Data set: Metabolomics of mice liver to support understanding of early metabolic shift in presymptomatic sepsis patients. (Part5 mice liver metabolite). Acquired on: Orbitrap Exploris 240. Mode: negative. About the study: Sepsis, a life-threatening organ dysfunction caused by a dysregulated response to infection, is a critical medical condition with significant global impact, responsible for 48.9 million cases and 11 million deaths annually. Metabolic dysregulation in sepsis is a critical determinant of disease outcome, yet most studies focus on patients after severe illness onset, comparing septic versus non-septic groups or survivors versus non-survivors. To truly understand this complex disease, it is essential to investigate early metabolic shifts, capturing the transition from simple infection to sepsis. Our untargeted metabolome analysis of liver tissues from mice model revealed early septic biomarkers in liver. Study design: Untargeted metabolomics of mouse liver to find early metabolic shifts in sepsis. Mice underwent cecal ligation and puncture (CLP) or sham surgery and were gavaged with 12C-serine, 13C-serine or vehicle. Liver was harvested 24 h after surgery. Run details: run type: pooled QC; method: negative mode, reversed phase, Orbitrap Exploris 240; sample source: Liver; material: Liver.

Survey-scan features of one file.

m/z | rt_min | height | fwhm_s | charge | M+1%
189.858 | 13.55 | 5.1e4 | 105 | - | -
657.717 | 13.55 | 4.9e4 | 64 | 1 | 53
793.691 | 13.55 | 4.5e4 | 28 | - | -
357.922 | 13.55 | 4.3e4 | 54 | - | -
544.818 | 13.62 | 3.9e4 | 11 | - | -
519.778 | 13.63 | 4.6e4 | 32 | - | -
556.720 | 13.63 | 4.5e4 | 24 | - | -
223.901 | 13.64 | 1.2e5 | 7 | - | -
500.784 | 13.65 | 5.3e4 | 16 | - | -
365.884 | 13.65 | 4.7e4 | 28 | - | -
518.831 | 13.67 | 4.7e4 | 48 | - | -
200.859 | 13.69 | 1.3e5 | 5 | - | -
312.836 | 13.69 | 8.2e4 | 5 | - | -
165.894 | 13.69 | 5.1e4 | 63 | - | -
260.916 | 13.69 | 5.0e4 | 11 | - | -
199.851 | 13.69 | 4.7e4 | 20 | - | -
178.961 | 13.70 | 3.9e4 | 6 | - | -
309.857 | 13.71 | 4.8e4 | 126 | - | -
131.944 | 13.71 | 4.4e4 | 5 | - | -
679.705 | 13.71 | 4.3e4 | 18 | - | -
557.871 | 13.72 | 4.6e4 | 61 | - | -
619.768 | 13.72 | 4.0e4 | 5 | - | -
437.814 | 13.72 | 3.9e4 | 53 | - | -
141.936 | 13.72 | 3.9e4 | 10 | - | -
274.960 | 13.73 | 5.0e4 | 32 | - | -
184.890 | 13.73 | 4.3e4 | 22 | - | -
667.704 | 13.74 | 4.3e4 | 15 | - | -
451.808 | 13.74 | 4.0e4 | 20 | - | -
305.870 | 13.76 | 4.5e4 | 45 | - | -
224.909 | 13.76 | 4.3e4 | 60 | - | -
219.951 | 13.80 | 2.0e5 | 31 | - | -
175.962 | 13.80 | 8.8e4 | 12 | - | -
216.870 | 13.80 | 4.8e4 | 32 | - | -
515.823 | 13.81 | 2.2e5 | 2 | 1 | 25
498.786 | 13.81 | 1.9e5 | 3 | - | -
338.874 | 13.81 | 1.8e5 | 3 | - | -
527.808 | 13.81 | 1.1e5 | 3 | - | -
406.862 | 13.81 | 1.0e5 | 3 | - | -
597.790 | 13.81 | 8.8e4 | 7 | - | -
561.865 | 13.81 | 7.5e4 | 5 | - | -
350.858 | 13.81 | 7.4e4 | 5 | - | -
89.941 | 13.81 | 5.3e4 | 17 | - | -
280.869 | 13.81 | 5.2e4 | 8 | - | -
262.858 | 13.81 | 5.0e4 | 53 | - | -
418.846 | 13.81 | 4.9e4 | 50 | - | -
244.884 | 13.81 | 4.8e4 | 7 | - | -
197.924 | 13.81 | 4.6e4 | 12 | - | -
550.800 | 13.81 | 4.4e4 | 56 | - | -
482.811 | 13.81 | 4.2e4 | 51 | - | -
306.925 | 13.81 | 3.9e4 | 32 | - | -
233.890 | 13.82 | 4.3e4 | 54 | - | -
793.691 | 13.83 | 4.3e4 | 19 | - | -
223.901 | 13.84 | 1.5e5 | 12 | - | -
235.827 | 13.84 | 4.6e4 | 24 | - | -
426.103 | 13.84 | 4.2e4 | 11 | - | -
672.781 | 13.85 | 4.6e4 | 24 | - | -
270.971 | 13.85 | 4.0e4 | 67 | - | -
145.923 | 13.86 | 1.2e5 | 5 | - | -
225.799 | 13.86 | 4.8e4 | 22 | - | -
114.949 | 13.86 | 4.2e4 | 15 | - | -
284.878 | 13.86 | 4.1e4 | 13 | - | -
231.871 | 13.86 | 4.1e4 | 55 | - | -
223.902 | 13.87 | 1.3e5 | 22 | - | -
624.755 | 13.87 | 5.7e4 | 77 | - | -
321.872 | 13.87 | 4.0e4 | 22 | - | -
266.896 | 13.89 | 4.7e4 | 22 | - | -
166.994 | 13.89 | 3.9e4 | 18 | - | -
308.863 | 13.90 | 4.8e4 | 30 | - | -
304.915 | 13.91 | 4.1e4 | 6 | - | -
339.807 | 13.94 | 5.4e4 | 38 | - | -
151.884 | 13.95 | 5.2e4 | 62 | - | -
216.883 | 13.95 | 5.2e4 | 39 | - | -
327.831 | 13.95 | 4.5e4 | 37 | - | -
102.934 | 13.96 | 8.3e4 | 6 | - | -
219.845 | 14.01 | 5.2e4 | 81 | - | -
199.887 | 14.02 | 3.9e4 | 18 | - | -
738.767 | 14.03 | 5.1e4 | 48 | - | -
257.920 | 14.03 | 4.3e4 | 7 | - | -
256.868 | 14.03 | 3.9e4 | 23 | - | -
452.923 | 14.06 | 4.1e4 | 56 | - | -
489.826 | 14.06 | 4.1e4 | 28 | - | -
164.836 | 14.07 | 4.3e4 | 83 | - | -
149.004 | 14.07 | 4.2e4 | 33 | - | -
206.855 | 14.08 | 4.1e4 | 20 | - | -
365.884 | 14.09 | 4.5e4 | 22 | - | -
598.854 | 14.10 | 4.9e4 | 44 | - | -
172.894 | 14.10 | 4.2e4 | 12 | - | -
146.884 | 14.12 | 4.2e4 | 30 | - | -
793.691 | 14.13 | 4.2e4 | 26 | - | -
463.889 | 14.13 | 4.1e4 | 4 | - | -
191.843 | 14.13 | 3.9e4 | 15 | - | -
200.859 | 14.14 | 2.1e5 | 3 | - | -
515.823 | 14.14 | 1.6e5 | 3 | - | -
500.784 | 14.14 | 1.2e5 | 3 | - | -
527.808 | 14.14 | 1.1e5 | 4 | - | -
201.867 | 14.14 | 7.0e4 | 30 | - | -
199.851 | 14.14 | 5.9e4 | 32 | - | -
385.163 | 14.14 | 4.7e4 | 40 | - | -
519.778 | 14.14 | 4.3e4 | 30 | - | -
418.846 | 14.15 | 4.3e4 | 25 | - | -
302.874 | 14.17 | 4.6e4 | 64 | - | -
611.718 | 14.18 | 4.3e4 | 17 | - | -
260.916 | 14.19 | 4.5e4 | 51 | - | -
284.878 | 14.19 | 4.5e4 | 16 | - | -
189.940 | 14.19 | 4.4e4 | 7 | - | -
114.949 | 14.19 | 4.0e4 | 23 | - | -
251.938 | 14.23 | 4.9e4 | 22 | - | -
451.808 | 14.24 | 4.1e4 | 9 | - | -
222.841 | 14.25 | 3.9e4 | 14 | - | -
304.915 | 14.26 | 5.9e4 | 17 | - | -
458.862 | 14.26 | 5.3e4 | 55 | - | -
289.895 | 14.26 | 3.9e4 | 5 | - | -
462.878 | 14.27 | 6.7e4 | 14 | - | -
154.974 | 14.27 | 3.9e4 | 19 | - | -
624.707 | 14.29 | 3.9e4 | 6 | - | -
200.859 | 14.30 | 1.9e5 | 3 | - | -
219.951 | 14.30 | 1.4e5 | 24 | - | -
223.902 | 14.30 | 1.2e5 | 20 | - | -
142.929 | 14.30 | 6.0e4 | 30 | - | -
86.947 | 14.30 | 4.4e4 | 51 | - | -
290.890 | 14.30 | 4.3e4 | 7 | - | -
573.789 | 14.31 | 4.1e4 | 13 | - | -
89.941 | 14.35 | 4.2e4 | 28 | - | -
654.806 | 14.37 | 4.4e4 | 48 | - | -
257.920 | 14.37 | 4.2e4 | 13 | - | -
455.138 | 14.37 | 4.1e4 | 16 | - | -
672.781 | 14.37 | 4.0e4 | 9 | - | -
147.939 | 14.38 | 4.2e4 | 9 | - | -
474.781 | 14.38 | 4.1e4 | 12 | - | -
633.167 | 14.39 | 6.1e4 | 14 | - | -
460.213 | 14.40 | 1.8e5 | 14 | - | -
444.106 | 14.41 | 8.9e4 | 11 | - | -
450.184 | 14.42 | 1.4e5 | 13 | - | -
475.196 | 14.42 | 9.1e4 | 13 | - | -
712.459 | 14.42 | 5.8e4 | 10 | - | -
452.181 | 14.42 | 5.2e4 | 13 | - | -
342.854 | 14.42 | 4.1e4 | 36 | - | -
195.855 | 14.42 | 4.0e4 | 24 | - | -
624.755 | 14.42 | 3.9e4 | 16 | - | -
383.190 | 14.43 | 2.9e5 | 7 | 1 | 30
402.163 | 14.43 | 2.1e5 | 8 | 1 | 23
470.198 | 14.43 | 1.0e5 | 11 | - | -
410.198 | 14.43 | 7.0e4 | 11 | - | -
428.187 | 14.43 | 6.3e4 | 9 | - | -
473.190 | 14.43 | 6.3e4 | 13 | - | -
259.872 | 14.43 | 6.1e4 | 41 | - | -
115.957 | 14.43 | 4.3e4 | 4 | - | -
501.155 | 14.43 | 4.1e4 | 11 | - | -
464.164 | 14.44 | 2.1e5 | 14 | 1 | 26
219.951 | 14.44 | 1.4e5 | 24 | - | -
487.170 | 14.44 | 8.5e4 | 10 | - | -
575.125 | 14.44 | 7.3e4 | 9 | - | -
503.156 | 14.44 | 4.8e4 | 13 | - | -
538.186 | 14.44 | 4.0e4 | 9 | - | -
456.132 | 14.46 | 1.1e5 | 14 | - | -
446.103 | 14.46 | 6.9e4 | 14 | - | -
304.915 | 14.46 | 4.8e4 | 8 | - | -
463.161 | 14.46 | 3.9e4 | 5 | - | -
454.135 | 14.47 | 1.6e5 | 13 | - | -
440.156 | 14.47 | 6.0e4 | 14 | - | -
461.216 | 14.47 | 5.8e4 | 14 | - | -
445.239 | 14.48 | 5.2e4 | 18 | - | -
582.881 | 14.48 | 4.7e4 | 20 | - | -
146.884 | 14.51 | 4.0e4 | 14 | - | -
463.891 | 14.51 | 4.0e4 | 12 | - | -
384.874 | 14.51 | 3.9e4 | 9 | - | -
312.837 | 14.52 | 5.3e4 | 3 | - | -
397.138 | 14.52 | 4.3e4 | 33 | - | -
136.892 | 14.52 | 4.2e4 | 33 | - | -
202.929 | 14.52 | 4.0e4 | 13 | - | -
210.867 | 14.53 | 4.1e4 | 16 | - | -
233.890 | 14.55 | 4.7e4 | 33 | - | -
270.971 | 14.55 | 4.5e4 | 49 | - | -
308.864 | 14.63 | 4.2e4 | 11 | - | -
206.855 | 14.63 | 4.2e4 | 9 | - | -
223.901 | 14.65 | 1.3e5 | 10 | - | -
218.952 | 14.67 | 4.0e4 | 12 | - | -
304.915 | 14.72 | 6.0e4 | 10 | - | -
619.767 | 14.72 | 4.4e4 | 30 | - | -
216.883 | 14.73 | 5.4e4 | 26 | - | -
452.923 | 14.74 | 4.1e4 | 17 | - | -
155.897 | 14.74 | 4.1e4 | 20 | - | -
206.855 | 14.78 | 5.0e4 | 12 | - | -
178.961 | 14.80 | 3.9e4 | 11 | - | -
489.827 | 14.81 | 4.1e4 | 6 | - | -
289.895 | 14.82 | 4.0e4 | 29 | - | -
210.867 | 14.82 | 4.0e4 | 11 | - | -
284.878 | 14.85 | 3.9e4 | 7 | - | -
136.892 | 14.86 | 5.4e4 | 6 | - | -
235.827 | 14.88 | 6.6e4 | 9 | - | -
257.920 | 14.89 | 3.9e4 | 29 | - | -
327.831 | 14.93 | 4.0e4 | 3 | - | -
754.076 | 14.95 | 4.2e4 | 6 | - | -
